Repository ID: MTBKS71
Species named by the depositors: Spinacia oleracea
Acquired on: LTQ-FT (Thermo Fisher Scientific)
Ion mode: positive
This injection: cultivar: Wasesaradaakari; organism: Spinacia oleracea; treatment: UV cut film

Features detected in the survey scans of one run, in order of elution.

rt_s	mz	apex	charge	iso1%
2291	1073.592	2.7e4	2	159
2291	691.077	2.2e4	-	-
2291	381.036	1.4e4	-	-
2291	823.377	8.6e3	-	-
2292	1431.454	2.6e4	1	37
2294	1074.342	2.3e4	-	-
2294	1431.119	2.3e4	1	56
2294	691.104	1.3e4	-	-
2294	1105.718	1.2e4	-	-
2294	789.830	9.4e3	-	-
2294	394.922	8.4e3	-	-
2297	552.858	1.5e4	-	-
2297	1085.836	8.4e3	-	-
2299	236.184	2.6e4	-	-
2299	502.614	1.1e4	-	-
2299	470.358	8.0e3	-	-
2301	691.087	1.9e4	-	-
2301	309.998	1.7e4	-	-
2306	359.077	1.9e4	-	-
2306	614.269	1.7e4	-	-
2306	552.844	1.3e4	-	-
2306	394.892	1.0e4	-	-
2306	460.705	9.3e3	-	-
2306	425.268	8.7e3	-	-
2306	502.587	8.5e3	-	-
2308	696.418	2.5e4	1	31
2308	661.381	1.3e4	-	-
2313	614.307	2.1e4	-	-
2313	502.619	9.6e3	-	-
2313	608.286	8.5e3	-	-
2315	309.998	1.9e4	1	18
2315	921.448	1.0e4	-	-
2315	394.916	9.0e3	-	-
2318	308.001	1.8e4	-	-
2318	789.782	1.5e4	-	-
2318	552.855	1.4e4	-	-
2318	502.596	1.2e4	-	-
2320	1105.700	1.3e4	-	-
2322	552.864	1.4e4	-	-
2322	435.251	1.1e4	-	-
2323	394.907	1.1e4	-	-
2323	425.284	1.0e4	-	-
2323	460.725	9.5e3	-	-
2325	1382.112	1.2e4	-	-
2330	236.184	2.4e4	-	-
2330	691.063	1.9e4	-	-
2330	541.615	1.2e4	-	-
2330	253.086	1.2e4	1	26
2330	394.898	9.5e3	-	-
2330	425.274	9.3e3	-	-
2334	368.585	8.3e3	-	-
2335	1139.985	1.1e4	-	-
2335	394.909	1.1e4	-	-
2337	452.278	1.2e4	-	-
2337	620.365	1.1e4	1	38
2337	382.030	8.9e3	-	-
2339	614.317	1.8e4	-	-
2339	691.106	1.7e4	-	-
2339	394.920	1.1e4	-	-
2341	552.881	1.6e4	-	-
2341	502.620	1.2e4	-	-
2341	425.295	1.2e4	-	-
2341	460.735	1.2e4	-	-
2342	691.094	2.0e4	-	-
2342	614.309	2.0e4	-	-
2342	394.916	1.4e4	-	-
2342	368.589	9.7e3	-	-
2344	490.294	1.1e4	1	31
2344	253.086	1.1e4	-	-
2344	423.275	8.3e3	-	-
2346	308.001	2.0e4	-	-
2346	1382.117	1.1e4	-	-
2346	551.426	8.6e3	-	-
2349	809.397	2.2e4	-	-
2349	691.065	1.8e4	-	-
2351	614.284	1.2e4	-	-
2351	552.840	1.2e4	-	-
2351	1105.668	1.1e4	-	-
2351	811.887	8.2e3	-	-
2353	517.338	8.9e3	-	-
2353	452.278	8.8e3	-	-
2354	425.283	1.2e4	-	-
2356	614.265	1.6e4	-	-
2356	394.888	1.2e4	-	-
2356	502.584	1.1e4	-	-
2356	425.264	1.0e4	-	-
2356	460.703	9.4e3	-	-
2356	1229.549	8.2e3	-	-
2358	1050.065	2.2e4	-	-
2358	460.719	1.3e4	-	-
2359	810.388	1.6e4	-	-
2361	236.184	2.6e4	-	-
2361	622.276	2.4e4	-	-
2361	394.898	1.3e4	-	-
2361	502.596	1.2e4	-	-
2361	921.398	1.1e4	-	-
2361	460.707	1.1e4	-	-
2361	1382.066	1.0e4	-	-
2363	691.052	1.8e4	-	-
2363	614.274	1.8e4	-	-
2363	552.849	1.5e4	-	-
2363	1050.316	1.5e4	-	-
2363	729.495	1.3e4	-	-
2363	921.414	1.0e4	-	-
2363	502.589	9.0e3	-	-
2363	541.615	9.0e3	-	-
2363	368.569	8.3e3	-	-
2365	1399.750	1.3e4	-	-
2366	236.184	2.4e4	-	-
2366	620.365	2.3e4	1	44
2366	1049.312	9.5e3	-	-
2368	381.036	1.3e4	-	-
2368	378.030	1.1e4	-	-
2368	253.086	9.9e3	-	-
2372	747.506	2.8e4	-	-
2372	1049.563	2.5e4	1	44
2372	764.533	1.2e4	-	-
2372	1241.538	9.8e3	-	-
2373	350.117	2.9e4	-	-
2380	614.310	2.0e4	-	-
2380	691.095	2.0e4	-	-
2380	425.294	1.2e4	-	-
2380	394.916	1.2e4	-	-
2380	460.734	1.2e4	-	-
2382	236.184	2.5e4	-	-
2382	460.720	8.2e3	-	-
2383	1103.323	2.7e4	-	-
2385	691.063	2.2e4	-	-
2385	789.786	1.8e4	-	-
2387	1102.321	1.8e4	-	-
2387	368.588	8.3e3	-	-
2388	1469.427	1.4e4	3	232
2388	552.877	1.3e4	-	-
2388	1035.644	1.3e4	1	74
2388	812.420	1.1e4	-	-
2388	425.281	8.5e3	-	-
2390	995.612	2.7e4	1	57
2391	691.081	2.7e4	-	-
2391	614.296	2.5e4	-	-
2391	552.867	2.1e4	-	-
2391	789.804	2.0e4	-	-
2391	1050.064	1.6e4	-	-
2391	502.609	1.6e4	-	-
2391	394.910	1.6e4	-	-
2391	607.267	1.5e4	-	-
2391	1105.708	1.5e4	-	-
2391	425.286	1.4e4	-	-
2391	460.725	1.4e4	-	-
2391	921.434	1.4e4	-	-
2391	1209.844	9.7e3	-	-
2391	1049.062	9.1e3	-	-
2393	955.582	1.6e4	1	48
2393	368.582	1.1e4	-	-
2394	691.063	2.3e4	-	-
2394	789.778	2.0e4	-	-
2394	394.900	1.6e4	-	-
2394	502.600	1.4e4	-	-
2394	460.716	1.4e4	-	-
2394	425.276	1.4e4	-	-
2394	368.573	9.8e3	-	-
2396	921.413	1.3e4	-	-
2397	350.117	2.8e4	-	-
2397	309.998	1.7e4	-	-
2401	502.619	1.5e4	-	-
2401	425.295	1.3e4	-	-
2401	541.615	1.1e4	-	-
2403	1263.667	1.8e4	1	69
2404	493.338	2.4e4	1	25
2404	308.001	2.0e4	-	-
2404	677.373	1.5e4	-	-
2404	1137.611	1.5e4	2	77
2404	475.327	1.0e4	-	-
2404	253.086	9.0e3	-	-
2404	394.905	8.7e3	-	-
2406	440.278	2.1e4	-	-
2410	552.845	1.5e4	-	-
2410	394.891	1.2e4	-	-
2410	502.584	1.2e4	-	-
2413	394.886	1.2e4	-	-
2415	308.001	1.8e4	-	-
2415	541.616	8.1e3	-	-
2417	691.042	2.1e4	-	-
2417	784.578	2.0e4	-	-
2417	614.262	1.9e4	-	-
2417	309.998	1.9e4	-	-
2417	552.837	1.5e4	-	-
2417	1105.652	1.2e4	-	-
2417	460.699	1.2e4	-	-
2417	1382.044	1.1e4	-	-
2417	921.384	1.1e4	-	-
2417	502.578	1.0e4	-	-
2420	748.509	1.5e4	-	-
2422	350.117	2.8e4	-	-
2422	425.271	1.1e4	-	-
2422	502.592	1.0e4	-	-
2422	343.267	8.8e3	-	-
2422	460.710	8.5e3	-	-
2425	691.073	2.2e4	-	-
2425	614.287	2.2e4	-	-
2425	1105.711	1.0e4	-	-
2425	378.030	9.8e3	-	-
2427	541.282	2.3e4	-	-
2427	691.087	1.5e4	-	-
2427	614.318	1.3e4	-	-
2427	691.107	1.2e4	-	-
2427	552.876	1.1e4	-	-
2429	614.300	1.5e4	-	-
2429	789.810	1.3e4	-	-
2429	394.910	8.7e3	-	-
2430	394.903	1.4e4	-	-
2432	552.851	1.9e4	-	-
2432	439.358	1.4e4	1	45
2432	378.030	9.1e3	-	-
2433	1270.690	2.4e4	1	73
2433	691.057	2.3e4	-	-
2433	614.276	2.2e4	-	-
2433	921.393	1.5e4	-	-
2433	1105.664	1.4e4	-	-
2433	425.271	1.3e4	-	-
2433	1382.063	1.3e4	-	-
2433	460.709	1.1e4	-	-
2433	394.895	1.1e4	-	-
2433	502.591	1.1e4	-	-
2433	1086.570	1.1e4	1	55
2433	1209.843	1.0e4	1	79
2435	1159.662	2.5e4	3	154
2435	691.045	2.2e4	-	-
2435	614.264	2.2e4	-	-
2435	552.840	1.9e4	-	-
2435	394.889	1.5e4	-	-
2435	460.702	1.4e4	-	-
2435	1049.061	1.3e4	2	79
2435	425.266	1.3e4	-	-
2435	502.583	1.2e4	-	-
2438	309.998	1.9e4	-	-
2440	382.030	8.8e3	-	-
2440	311.995	8.4e3	-	-
2442	236.184	2.5e4	-	-
2442	599.411	2.2e4	1	44
2442	308.001	1.8e4	-	-
2443	449.267	1.1e4	-	-
2447	353.269	2.1e4	-	-
2447	1123.598	2.0e4	1	65
2449	691.090	2.1e4	-	-
2449	614.304	2.1e4	-	-
2449	552.875	1.7e4	-	-
2449	789.809	1.7e4	-	-
2449	502.613	1.3e4	-	-
2449	921.441	1.3e4	-	-
2449	394.912	1.2e4	-	-
2449	1105.726	1.2e4	-	-
2449	425.290	1.1e4	-	-
2449	460.730	1.1e4	-	-
2449	1067.575	9.7e3	2	110
2449	368.585	8.9e3	-	-
2450	460.733	1.2e4	-	-
2452	614.314	1.5e4	-	-
2452	552.885	1.3e4	-	-
2454	309.998	2.0e4	-	-
2454	541.616	8.4e3	-	-
2456	541.282	2.6e4	-	-
2456	394.901	1.1e4	-	-
2456	425.274	1.0e4	-	-
2459	493.338	2.7e4	1	27
2459	552.864	1.8e4	-	-
2459	637.381	1.5e4	1	42
2459	677.373	1.2e4	-	-
2459	693.348	8.2e3	-	-
2461	614.295	1.5e4	-	-
2461	1263.669	1.4e4	1	92
2461	1137.611	1.0e4	2	97
2461	460.722	8.4e3	-	-
2465	691.063	1.9e4	-	-
2465	1382.090	1.1e4	-	-
2465	921.412	1.1e4	-	-
2467	552.854	1.7e4	-	-
2467	786.494	1.3e4	-	-
2467	394.895	1.3e4	-	-
2467	1340.833	8.9e3	-	-
2467	368.573	8.6e3	-	-
2468	308.001	2.0e4	-	-
2468	309.998	1.7e4	-	-
2468	691.041	1.3e4	-	-
2468	789.758	1.1e4	-	-
2470	435.251	9.7e3	-	-
2475	1382.056	1.3e4	-	-
2475	1105.658	1.3e4	-	-
2475	921.391	1.1e4	-	-
2477	614.269	2.0e4	-	-
2477	691.050	2.0e4	-	-
2477	552.843	1.6e4	-	-
2477	789.770	1.6e4	-	-
2477	460.702	1.3e4	-	-
2477	425.264	1.2e4	-	-
2477	502.587	1.2e4	-	-
2477	394.889	1.1e4	-	-
2479	1067.574	2.2e4	-	-
2479	541.616	8.3e3	-	-
2481	381.036	1.2e4	-	-
2481	789.776	9.4e3	-	-
2483	677.376	2.8e4	1	33
2483	691.082	2.5e4	-	-
2483	614.297	2.5e4	-	-
2483	585.376	2.3e4	1	26
2483	1133.747	2.1e4	-	-
2483	537.305	2.1e4	1	18
2483	552.861	2.0e4	-	-
2483	789.798	2.0e4	-	-
2483	553.279	1.8e4	1	28
2483	1382.102	1.5e4	-	-
2483	921.426	1.5e4	-	-
2483	1105.705	1.5e4	-	-
2483	599.392	1.4e4	-	-
2483	890.356	1.4e4	-	-
2483	1246.873	1.4e4	1	81
2483	502.609	1.4e4	-	-
2483	1324.733	1.3e4	2	96
2483	425.285	1.2e4	-	-
2483	460.722	1.2e4	-	-
2483	546.365	1.1e4	-	-
2483	1326.863	8.9e3	-	-
2483	1146.758	8.0e3	-	-
2485	1051.622	2.3e4	1	41
2485	394.912	1.3e4	-	-
2485	892.352	1.2e4	1	48
2485	368.583	8.9e3	-	-
2489	423.275	2.2e4	1	28
2489	552.871	1.7e4	-	-
2492	425.280	1.1e4	-	-
2492	311.995	8.1e3	-	-
2496	541.282	2.5e4	-	-
2496	691.069	2.2e4	-	-
2496	614.285	2.1e4	-	-
2496	595.289	1.4e4	-	-
2496	394.902	1.4e4	-	-
2498	309.998	2.1e4	1	15
2498	502.600	1.5e4	-	-
2498	460.714	1.5e4	-	-
2498	425.273	1.3e4	-	-
2501	789.785	1.8e4	-	-
2501	1105.686	1.4e4	-	-
2501	782.544	1.0e4	1	49
2501	810.592	8.3e3	-	-
2504	614.277	2.0e4	-	-
2504	502.593	1.2e4	-	-
2504	615.405	1.0e4	1	37
2504	368.569	9.6e3	-	-
2505	552.822	1.4e4	-	-
2505	812.419	1.1e4	-	-
2505	394.873	1.0e4	-	-
2505	649.411	9.8e3	-	-
2505	382.030	9.1e3	-	-
2505	425.247	8.5e3	-	-
2507	691.036	1.8e4	-	-
2509	394.895	1.3e4	-	-
2509	492.309	1.1e4	-	-
2509	315.093	1.1e4	-	-
2510	309.998	1.8e4	-	-
2510	789.762	1.6e4	-	-
2510	552.840	1.5e4	-	-
2510	1382.045	1.2e4	-	-
2512	614.255	1.9e4	-	-
2512	614.265	1.8e4	-	-
2512	921.384	1.1e4	-	-
2512	502.578	1.1e4	-	-
2514	236.184	2.4e4	-	-
2515	308.001	2.1e4	-	-
2515	779.543	1.4e4	-	-
2515	660.425	9.1e3	-	-
2517	698.434	1.4e4	1	35
2519	350.117	2.7e4	-	-
2519	309.998	2.1e4	-	-
2519	552.830	1.7e4	-	-
2519	789.751	1.6e4	-	-
2519	394.883	1.2e4	-	-
2519	425.259	1.2e4	-	-
2519	460.693	1.2e4	-	-
2519	502.574	1.2e4	-	-
2519	614.240	1.1e4	-	-
2519	552.818	9.7e3	-	-
2521	778.540	2.4e4	-	-
2521	789.737	1.3e4	-	-
2521	394.878	9.0e3	-	-
2526	309.998	2.2e4	-	-
2526	691.047	2.0e4	-	-
2526	614.268	1.8e4	-	-
2526	552.842	1.8e4	-	-
2526	789.765	1.7e4	-	-
2526	394.888	1.4e4	-	-
2526	1105.660	1.2e4	-	-
2526	460.704	9.9e3	-	-
2526	368.564	9.7e3	-	-
2529	614.300	1.6e4	-	-
2529	1105.711	1.1e4	-	-
2531	520.329	1.1e4	1	36
2533	691.041	2.0e4	-	-
2533	502.581	1.2e4	-	-
2533	425.255	1.1e4	-	-
2533	460.692	9.4e3	-	-
2534	308.001	2.1e4	-	-
